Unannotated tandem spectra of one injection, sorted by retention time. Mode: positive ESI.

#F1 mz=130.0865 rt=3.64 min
(111.087 15) (130.086 100)

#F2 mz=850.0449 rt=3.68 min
(175.983 6) (319.944 10) (348.973 7) (431.952 6) (563.962 5) (583.970 6) (675.979 16) (807.995 100) (808.988 19) (850.049 30)

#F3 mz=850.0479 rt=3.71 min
(239.086 6) (245.937 11) (248.908 7) (543.965 8) (563.973 14) (675.993 11) (808.007 100) (808.997 12) (810.018 7) (850.043 39)

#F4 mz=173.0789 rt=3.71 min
(149.940 23) (150.017 14) (166.956 10) (173.078 100)

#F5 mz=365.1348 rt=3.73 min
(133.082 7) (163.081 10) (210.037 8) (275.092 7) (303.184 5) (307.147 10) (339.222 9) (347.222 5) (363.181 7) (365.136 100)

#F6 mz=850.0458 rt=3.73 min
(227.930 7) (250.916 8) (319.937 12) (321.950 7) (503.965 7) (595.779 7) (675.984 28) (808.003 100) (809.006 33) (850.054 58)

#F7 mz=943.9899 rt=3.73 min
(145.103 13) (249.049 10) (328.923 8) (406.980 5) (605.121 6) (644.032 11) (657.991 6) (857.976 6) (893.947 5) (943.998 100)

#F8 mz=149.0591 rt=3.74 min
(106.037 17) (149.058 100)

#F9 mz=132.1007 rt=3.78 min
(86.060 21) (87.098 6) (132.099 100)

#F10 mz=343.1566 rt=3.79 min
(163.074 100) (208.028 22) (260.982 19) (283.165 7) (299.011 20) (323.177 6) (341.269 37)

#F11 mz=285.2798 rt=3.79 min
(117.087 76) (139.008 68) (177.114 93) (187.091 59) (231.137 27) (237.226 76) (244.229 54) (261.242 100) (266.247 100) (267.220 27)

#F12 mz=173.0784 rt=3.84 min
(104.001 8) (113.097 11) (136.932 7) (173.080 100)

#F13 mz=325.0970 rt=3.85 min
(95.082 18) (156.015 25) (205.037 22) (243.238 27) (243.783 21) (268.269 40) (283.256 19) (297.063 21) (323.222 30) (325.097 100)

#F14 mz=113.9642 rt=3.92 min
(113.019 4) (113.071 15) (114.053 33) (114.092 100)

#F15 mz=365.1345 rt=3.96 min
(161.130 8) (281.126 5) (305.240 5) (332.105 7) (339.893 7) (346.146 6) (361.234 5) (361.954 5) (363.184 13) (365.135 100)

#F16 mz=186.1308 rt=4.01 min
(75.028 28) (95.015 21) (126.059 9) (133.949 18) (149.131 27) (163.113 100) (164.113 22) (170.056 46) (181.125 73) (186.134 98)

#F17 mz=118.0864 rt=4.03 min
(84.532 6) (84.866 4) (118.084 100)

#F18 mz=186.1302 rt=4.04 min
(151.080 27) (163.116 62) (181.126 47) (186.133 100)

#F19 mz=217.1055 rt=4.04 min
(147.994 17) (188.143 11) (202.076 30) (217.104 100)

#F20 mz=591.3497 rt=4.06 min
(191.086 3) (233.132 12) (234.134 1) (278.191 100) (279.194 16) (280.191 1)

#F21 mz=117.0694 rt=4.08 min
(78.748 9) (117.070 100)

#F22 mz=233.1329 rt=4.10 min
(91.053 21) (155.087 16) (176.060 12) (181.968 12) (191.085 20) (204.091 18) (205.105 14) (233.135 100)

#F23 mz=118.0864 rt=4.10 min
(117.055 14) (117.978 10) (118.046 12) (118.087 100)

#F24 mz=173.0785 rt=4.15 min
(172.170 23) (173.055 15) (173.079 100)

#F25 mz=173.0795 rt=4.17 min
(149.936 8) (173.078 100)

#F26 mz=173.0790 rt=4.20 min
(128.019 15) (130.064 10) (162.007 12) (173.077 100)

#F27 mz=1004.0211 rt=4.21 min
(84.078 15) (191.142 16) (223.111 19) (302.944 17) (307.198 13) (445.147 23) (557.150 14) (943.964 82) (944.004 100) (945.003 31)

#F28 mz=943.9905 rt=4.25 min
(262.054 14) (317.208 15) (324.950 22) (339.005 19) (469.218 18) (491.084 16) (541.874 15) (651.013 22) (927.267 14) (943.983 100)

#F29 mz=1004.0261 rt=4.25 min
(366.190 7) (368.214 11) (397.906 15) (588.714 7) (644.024 8) (649.979 6) (831.086 10) (943.998 100) (944.838 7) (945.003 24)

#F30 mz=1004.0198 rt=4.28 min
(245.128 6) (283.127 6) (387.220 11) (419.288 11) (646.985 12) (748.484 6) (846.858 8) (939.994 6) (943.994 100) (944.998 26)

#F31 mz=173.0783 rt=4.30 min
(107.084 8) (150.016 24) (155.104 15) (173.078 100)

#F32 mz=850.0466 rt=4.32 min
(226.863 6) (307.149 5) (337.125 5) (431.944 6) (433.189 5) (543.970 12) (675.976 12) (808.002 100) (809.000 13) (850.042 42)

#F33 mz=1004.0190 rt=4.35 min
(338.965 18) (387.056 17) (460.967 22) (480.480 26) (521.981 19) (670.296 21) (724.343 19) (729.499 18) (943.993 100) (944.988 31)

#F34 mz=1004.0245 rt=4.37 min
(191.072 35) (305.162 15) (421.165 11) (581.976 17) (584.709 10) (775.182 14) (858.668 15) (944.000 100) (944.999 30) (956.042 16)

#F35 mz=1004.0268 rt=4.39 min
(337.112 26) (509.966 18) (581.072 20) (582.145 20) (582.888 16) (800.067 17) (943.987 100) (944.034 58) (945.003 21) (986.841 17)

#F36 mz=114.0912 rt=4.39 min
(108.956 7) (114.092 100)

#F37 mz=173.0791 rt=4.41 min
(99.081 10) (131.931 15) (132.892 17) (149.941 35) (173.081 100)

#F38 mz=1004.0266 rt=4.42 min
(498.990 11) (499.209 18) (640.926 11) (690.543 10) (721.997 10) (774.681 12) (922.049 11) (943.980 100) (944.997 33) (966.354 10)

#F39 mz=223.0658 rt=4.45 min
(119.084 12) (223.066 100)

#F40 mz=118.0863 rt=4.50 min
(95.013 13) (118.086 100)

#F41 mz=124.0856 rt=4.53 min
(123.036 32) (123.097 23) (124.036 22) (124.087 100)

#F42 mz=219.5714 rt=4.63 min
(97.967 51) (128.080 100) (158.084 52) (158.961 28) (210.099 48)

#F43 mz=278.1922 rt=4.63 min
(107.085 86) (135.083 75) (155.101 75) (191.151 79) (218.114 76) (236.942 75) (239.123 71) (243.108 64) (260.073 100) (269.048 60)

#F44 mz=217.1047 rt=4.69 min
(94.899 18) (113.962 17) (123.080 17) (160.990 11) (177.103 14) (217.104 100)

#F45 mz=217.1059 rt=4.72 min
(125.059 10) (151.937 28) (174.051 21) (176.989 9) (185.964 25) (190.125 5) (202.110 21) (217.108 100)

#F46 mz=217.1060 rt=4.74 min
(123.120 16) (160.995 23) (176.986 21) (217.108 100)

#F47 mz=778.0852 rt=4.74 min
(282.140 17) (303.206 22) (310.998 21) (388.989 17) (498.244 19) (541.996 17) (581.980 20) (693.987 100) (717.027 17) (778.079 21)

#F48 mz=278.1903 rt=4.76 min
(165.043 25) (233.133 21) (234.137 15) (238.981 22) (254.945 13) (278.187 100)

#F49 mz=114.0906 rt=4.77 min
(113.965 26) (114.054 30) (114.091 100)

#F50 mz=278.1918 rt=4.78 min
(131.008 13) (149.020 17) (179.179 10) (188.961 14) (205.088 15) (206.103 11) (233.127 16) (234.128 9) (261.239 25) (278.194 100)

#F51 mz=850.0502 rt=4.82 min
(227.925 11) (228.917 7) (299.933 9) (319.935 8) (563.979 15) (583.969 7) (675.978 18) (808.001 100) (808.996 10) (850.046 38)

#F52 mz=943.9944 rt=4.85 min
(247.175 8) (275.123 10) (347.902 6) (408.887 6) (593.721 6) (641.558 7) (869.020 12) (923.084 6) (940.132 8) (943.996 100)

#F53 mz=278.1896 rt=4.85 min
(91.055 32) (105.067 20) (107.067 17) (127.079 16) (189.079 19) (192.094 25) (216.053 20) (219.061 18) (248.091 19) (278.193 100)

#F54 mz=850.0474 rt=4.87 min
(161.031 6) (244.874 5) (248.921 7) (339.950 5) (451.959 9) (675.970 8) (676.011 6) (807.997 100) (808.995 15) (850.046 47)

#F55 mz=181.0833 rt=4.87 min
(97.991 19) (157.972 23) (163.063 30) (181.085 100)

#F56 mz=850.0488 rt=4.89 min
(212.913 10) (339.945 9) (359.945 13) (543.970 16) (583.976 14) (675.974 28) (676.968 10) (807.997 100) (809.008 35) (850.047 60)

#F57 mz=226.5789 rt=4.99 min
(184.113 83) (185.051 83) (215.077 100) (225.074 36)

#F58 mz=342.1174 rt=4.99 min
(212.108 12) (268.097 100) (269.099 24) (280.062 22) (286.110 11) (298.074 13) (316.083 26) (333.110 15) (334.097 19) (342.115 14)

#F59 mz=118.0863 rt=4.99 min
(117.960 11) (118.085 100) (118.114 8)

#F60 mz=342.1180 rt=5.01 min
(184.112 8) (212.107 13) (268.097 100) (269.100 22) (280.063 8) (298.073 11) (316.089 9) (333.110 10) (334.095 12) (342.119 10)

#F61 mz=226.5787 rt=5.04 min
(86.096 46) (112.965 65) (113.967 62) (114.960 57) (131.980 43) (143.937 49) (159.010 71) (184.121 47) (206.066 87) (212.112 100)

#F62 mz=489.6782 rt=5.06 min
(268.099 100) (269.105 43) (280.065 34) (298.071 39) (333.110 34) (335.101 20) (337.110 23) (337.134 19) (342.120 22) (388.108 25)

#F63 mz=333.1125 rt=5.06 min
(141.094 13) (149.060 100) (195.044 14) (251.058 12) (269.109 10) (291.019 11) (298.074 32) (314.083 17) (316.101 21) (328.084 9)

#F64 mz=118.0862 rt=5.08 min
(118.088 100)

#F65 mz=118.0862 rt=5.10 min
(100.038 11) (118.085 100)

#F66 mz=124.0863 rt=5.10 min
(97.065 14) (124.087 100)

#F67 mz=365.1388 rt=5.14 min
(133.099 6) (158.097 4) (175.035 6) (235.128 4) (297.142 5) (305.239 5) (326.022 5) (359.246 5) (363.312 7) (365.135 100)

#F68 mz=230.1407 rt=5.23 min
(96.995 5) (99.116 33) (116.005 28) (230.141 100)

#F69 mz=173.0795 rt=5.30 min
(89.057 32) (127.076 5) (173.079 100)

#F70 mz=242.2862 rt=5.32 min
(95.086 5) (97.065 25) (140.148 27) (163.078 31) (205.043 24) (205.194 20) (223.201 14) (242.285 100)

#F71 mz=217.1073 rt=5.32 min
(113.987 100) (129.762 20)

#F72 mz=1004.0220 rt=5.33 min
(208.095 13) (323.148 12) (342.982 13) (354.166 16) (496.216 13) (529.219 16) (698.033 10) (933.300 10) (944.000 100) (945.003 38)

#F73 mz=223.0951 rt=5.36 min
(142.972 16) (153.028 21) (163.071 19) (175.938 20) (186.061 22) (191.975 18) (195.005 17) (205.041 17) (217.071 17) (223.094 100)

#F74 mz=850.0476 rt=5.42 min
(227.924 6) (237.952 13) (299.933 6) (451.959 8) (563.979 12) (675.986 18) (808.000 100) (808.111 6) (809.015 12) (850.059 48)

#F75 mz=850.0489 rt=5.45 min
(228.913 11) (319.939 8) (331.150 9) (348.976 8) (451.954 11) (675.976 12) (693.985 7) (808.000 100) (809.011 16) (850.050 23)

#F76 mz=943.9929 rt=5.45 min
(184.172 9) (265.147 7) (353.806 9) (468.834 7) (588.123 8) (607.053 10) (623.186 7) (790.011 8) (855.077 8) (943.993 100)

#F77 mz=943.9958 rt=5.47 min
(238.149 53) (311.190 100) (326.124 45) (370.965 55) (426.916 57) (462.901 81) (463.244 38) (504.910 52) (568.253 49) (764.042 49)

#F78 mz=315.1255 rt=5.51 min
(95.084 22) (128.112 17) (149.061 100) (150.065 22) (185.041 19) (223.065 14) (224.071 14) (268.092 19) (268.111 23) (269.095 16)

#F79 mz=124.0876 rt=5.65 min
(82.025 12) (124.087 100)

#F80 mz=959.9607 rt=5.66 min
(241.114 83) (351.171 79) (414.948 77) (427.150 66) (552.900 69) (684.033 83) (687.241 69) (825.043 100) (856.935 73) (957.993 75)

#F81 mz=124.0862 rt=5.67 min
(124.090 100)

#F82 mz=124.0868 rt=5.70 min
(110.998 23) (124.087 100)

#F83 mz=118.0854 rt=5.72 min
(118.087 100) (118.120 31) (118.150 9)

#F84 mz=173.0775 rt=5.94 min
(156.857 5) (173.081 100)

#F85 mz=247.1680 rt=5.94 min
(124.086 100) (125.091 26) (165.111 7) (181.860 3) (187.059 18) (193.117 21) (207.071 10) (247.166 29)

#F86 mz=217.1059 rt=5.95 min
(93.073 46) (180.916 5) (192.952 27) (199.093 18) (217.104 100)

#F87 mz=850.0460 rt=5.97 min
(320.923 8) (320.945 8) (472.942 7) (560.990 7) (563.973 8) (656.004 7) (675.975 29) (807.998 100) (809.022 12) (850.050 27)

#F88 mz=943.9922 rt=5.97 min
(173.986 18) (191.038 21) (227.261 5) (233.083 9) (279.113 7) (458.911 12) (492.791 8) (579.307 7) (937.578 6) (943.995 100)

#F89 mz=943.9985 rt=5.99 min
(204.132 13) (328.972 16) (371.006 11) (521.145 11) (567.052 17) (568.984 11) (600.999 10) (629.090 11) (903.030 10) (944.002 100)

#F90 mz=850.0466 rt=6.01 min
(311.181 8) (319.014 7) (319.937 12) (482.016 9) (543.959 9) (563.995 11) (675.978 23) (808.010 100) (809.007 37) (850.046 65)

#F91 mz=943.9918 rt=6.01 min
(150.976 11) (559.112 12) (584.784 8) (587.816 11) (667.665 13) (705.337 10) (765.982 8) (917.072 10) (918.018 9) (943.998 100)

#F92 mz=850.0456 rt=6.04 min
(236.956 6) (319.936 6) (451.947 6) (543.970 14) (563.963 6) (675.975 10) (808.001 100) (809.006 26) (810.005 7) (850.040 29)

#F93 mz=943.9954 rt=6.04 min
(226.125 11) (265.102 6) (481.392 8) (640.763 5) (794.681 4) (837.047 6) (885.034 4) (899.450 7) (921.986 5) (943.991 100)

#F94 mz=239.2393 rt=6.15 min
(159.805 100) (194.122 70)

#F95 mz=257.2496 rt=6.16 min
(93.019 6) (109.064 17) (115.072 16) (192.959 8) (198.190 16) (201.078 12) (238.230 16) (239.122 18) (241.224 14) (257.249 100)

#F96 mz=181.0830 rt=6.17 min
(123.043 100) (140.010 84) (140.933 80) (157.977 91) (158.972 26) (159.961 64) (163.149 70)

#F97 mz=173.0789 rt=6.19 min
(109.098 14) (140.082 19) (150.856 4) (167.945 10) (173.075 100)

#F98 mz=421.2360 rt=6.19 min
(236.989 6) (241.075 22) (246.046 7) (289.155 8) (299.189 21) (303.265 18) (321.149 13) (321.230 7) (383.145 12) (421.233 100)

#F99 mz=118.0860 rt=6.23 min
(78.029 25) (118.086 100)

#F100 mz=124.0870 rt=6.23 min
(124.037 12) (124.085 100)

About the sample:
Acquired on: maXis
Preparation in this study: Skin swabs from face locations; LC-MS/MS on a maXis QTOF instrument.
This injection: run type: pooled QC
Study: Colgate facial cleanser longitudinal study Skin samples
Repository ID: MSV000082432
